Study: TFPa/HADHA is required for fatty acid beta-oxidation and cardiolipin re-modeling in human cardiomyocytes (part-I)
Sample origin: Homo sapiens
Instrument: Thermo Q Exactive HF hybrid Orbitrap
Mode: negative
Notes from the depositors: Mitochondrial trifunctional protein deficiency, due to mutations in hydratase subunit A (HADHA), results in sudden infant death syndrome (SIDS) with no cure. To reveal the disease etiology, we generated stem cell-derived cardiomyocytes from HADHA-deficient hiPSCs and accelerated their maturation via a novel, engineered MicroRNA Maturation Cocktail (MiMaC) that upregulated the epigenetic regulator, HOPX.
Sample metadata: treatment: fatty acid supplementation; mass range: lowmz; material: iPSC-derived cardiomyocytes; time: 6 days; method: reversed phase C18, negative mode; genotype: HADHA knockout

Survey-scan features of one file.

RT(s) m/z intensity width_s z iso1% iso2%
252 117.927 1.6e5 2 - - -
252 276.874 1.5e5 2 - - -
253 445.369 4.5e5 3 1 42 -
253 766.504 3.1e5 3 1 44 -
253 212.049 1.4e5 3 - - -
253 843.540 5.0e5 3 1 59 22
253 871.534 4.5e5 3 1 48 24
253 136.891 4.1e5 6 - - -
253 212.097 1.4e5 2 - - -
254 771.520 6.3e5 5 1 49 -
254 120.055 4.4e5 36 - - -
254 212.059 3.5e5 22 - - -
254 793.524 1.4e5 4 - - -
255 115.919 7.6e5 5 - - -
255 1179.738 7.0e5 4 1 70 28
255 114.935 2.3e5 5 - - -
255 451.311 1.4e5 4 - - -
255 282.252 1.4e5 3 - - -
255 967.555 1.2e5 5 - - -
255 253.217 1.2e5 5 - - -
255 855.538 7.7e5 3 1 61 22
255 193.384 4.8e5 3 - - -
255 193.389 2.5e5 3 - - -
255 193.635 2.0e5 3 - - -
255 171.067 1.5e5 12 - - -
255 786.528 1.4e5 4 - - -
255 359.153 1.4e5 3 - - -
255 658.400 1.3e5 3 - - -
256 869.556 1.1e6 4 1 68 12
256 344.135 9.2e5 31 - - -
256 450.315 8.5e5 9 - - -
256 841.522 4.0e5 3 1 35 -
256 792.519 3.1e5 4 - - -
256 763.534 2.3e5 5 1 23 -
256 799.537 2.3e5 2 - - -
256 831.494 2.1e5 4 1 55 -
256 758.499 1.8e5 2 - - -
256 923.526 1.5e5 3 - - -
256 853.547 1.3e5 2 - - -
256 795.517 1.2e5 2 - - -
256 212.019 8.5e5 7 - - -
256 135.894 1.2e5 3 - - -
256 304.243 1.2e5 4 - - -
257 123.055 1.3e5 7 - - -
257 762.531 5.3e5 7 - - -
257 811.548 2.9e5 2 - - -
257 417.338 2.3e5 3 - - -
257 788.503 1.3e5 2 - - -
258 208.350 1.4e5 8 - - -
258 215.900 1.4e5 3 - - -
259 146.965 4.7e5 5 - - -
259 158.938 1.7e5 10 - - -
259 758.499 1.4e5 2 - - -
259 747.567 4.6e5 4 1 47 -
259 508.350 1.9e5 5 - - -
259 481.331 1.8e5 4 - - -
259 941.538 1.8e5 3 1 49 -
259 102.931 1.5e5 9 - - -
259 116.920 1.5e5 3 - - -
259 675.390 1.3e5 2 - - -
259 832.572 1.7e5 2 - - -
259 733.551 1.4e5 3 1 60 -
259 108.019 1.2e5 9 - - -
260 212.015 5.4e5 4 - - -
260 212.100 1.2e5 14 - - -
260 118.040 4.2e5 2 - - -
260 114.935 2.6e5 8 - - -
261 909.552 3.5e5 3 1 62 -
261 824.548 3.6e5 6 - - -
261 823.551 3.3e5 3 - - -
261 764.501 1.9e5 2 - - -
261 345.138 1.6e5 6 - - -
262 211.227 2.2e5 7 - - -
262 212.926 1.9e5 7 - - -
263 911.567 8.5e5 4 1 53 15
263 521.385 2.0e5 4 1 43 -
264 212.059 3.7e5 17 - - -
264 734.499 2.7e5 3 1 46 -
264 856.509 2.6e5 3 1 53 -
264 710.478 2.2e5 4 1 45 -
264 212.097 1.9e5 12 - - -
264 917.538 4.0e5 3 1 42 -
264 136.891 2.9e5 5 - - -
265 122.035 1.8e5 5 - - -
265 116.933 1.2e5 12 - - -
265 178.061 1.7e5 23 - - -
265 525.464 2.4e5 2 - - -
265 114.935 2.4e5 4 - - -
265 672.416 1.9e5 9 - - -
265 255.073 1.3e5 11 - - -
265 935.461 1.2e5 2 - - -
266 967.554 6.0e5 3 1 60 -
266 777.577 4.0e5 3 1 40 -
266 539.479 3.2e5 3 1 16 -
266 221.388 6.8e5 5 2 15 -
266 221.395 3.5e5 5 - - -
266 221.639 3.5e5 5 - - -
266 886.037 2.2e5 5 1 48 -
266 311.169 1.8e5 9 - - -
266 339.200 1.6e5 8 - - -
